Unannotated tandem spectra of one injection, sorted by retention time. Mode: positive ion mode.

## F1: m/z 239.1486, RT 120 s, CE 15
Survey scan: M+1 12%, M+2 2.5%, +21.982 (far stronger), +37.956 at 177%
top, > 50 %:
82.9597 / 89.0595 / 149.9067 / 152.9031 / 153.9117 / 156.8914 / 161.9265 / 161.9621 / 178.9086 / 190.9361 / 200.1173 / 226.9861 / 232.1316
high, 20–50 %:
169.9560

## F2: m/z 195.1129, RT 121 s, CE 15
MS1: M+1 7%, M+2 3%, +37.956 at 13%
top, > 50 %:
67.9358 / 72.9358 / 113.9627 / 117.0579 / 170.0842
high, 20–50 %:
60.9847 / 103.0524 / 107.0476 / 111.9376 / 123.0790 / 155.0186 / 169.0990 / 171.0826 / 191.0311

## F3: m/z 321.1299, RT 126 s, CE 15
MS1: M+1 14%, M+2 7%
top, > 50 %:
321.1302
high, 20–50 %:
100.9905 / 145.0173 / 189.0419 / 233.0694
mid, 5–20 %:
101.1145 / 147.0137 / 192.9810 / 259.0871 / 277.0984
low, ≤ 5 %:
180.0685 / 189.0489 / 207.0552 / 210.9892

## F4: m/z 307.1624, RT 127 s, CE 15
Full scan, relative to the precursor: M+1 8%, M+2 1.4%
top, > 50 %:
307.1613
mid, 5–20 %:
209.8727
low, ≤ 5 %:
227.8854 / 250.8982 / 268.9132 / 305.1624

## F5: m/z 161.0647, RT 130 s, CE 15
top, > 50 %:
52.8453 / 98.9775 / 107.0616 / 116.0484

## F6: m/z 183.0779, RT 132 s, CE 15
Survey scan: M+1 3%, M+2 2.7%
top, > 50 %:
139.0516
high, 20–50 %:
56.9655 / 100.9904 / 124.9895 / 145.0147 / 161.0636
mid, 5–20 %:
86.0969 / 113.0176 / 113.0362 / 114.0265 / 126.0418 / 142.9998 / 144.9934 / 147.0149

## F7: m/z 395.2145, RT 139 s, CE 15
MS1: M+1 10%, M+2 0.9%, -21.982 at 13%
top, > 50 %:
394.2126
high, 20–50 %:
395.2143

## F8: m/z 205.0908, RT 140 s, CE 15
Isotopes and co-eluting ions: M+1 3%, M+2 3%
top, > 50 %:
120.9538 / 132.9057 / 139.0514 / 149.9068 / 167.9159 / 189.0445
high, 20–50 %:
70.9800 / 100.9905 / 122.9535 / 130.0660 / 145.0219 / 147.0156 / 161.0651 / 165.1293

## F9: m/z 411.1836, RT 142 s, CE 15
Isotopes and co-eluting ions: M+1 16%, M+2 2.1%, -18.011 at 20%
top, > 50 %:
118.9211 / 184.0290 / 185.0916 / 185.0976 / 257.1107 / 262.0804 / 266.9332 / 291.9418 / 328.1844 / 386.4614
high, 20–50 %:
167.0790 / 196.0050 / 283.1122 / 337.2080

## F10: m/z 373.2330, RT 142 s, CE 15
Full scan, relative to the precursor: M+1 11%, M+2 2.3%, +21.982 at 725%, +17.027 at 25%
top, > 50 %:
126.9469 / 166.1194 / 173.9720 / 175.0930 / 218.7616 / 247.0648 / 253.9212 / 258.8394 / 261.1241 / 331.0360
high, 20–50 %:
86.0990 / 177.9942 / 271.9426 / 361.2524

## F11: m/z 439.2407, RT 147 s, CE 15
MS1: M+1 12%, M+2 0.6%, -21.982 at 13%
top, > 50 %:
438.2388
high, 20–50 %:
439.2409

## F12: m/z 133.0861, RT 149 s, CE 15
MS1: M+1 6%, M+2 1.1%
top, > 50 %:
98.7606 / 119.0343 / 121.0892

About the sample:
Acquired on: Waters SYNAPT G2-S
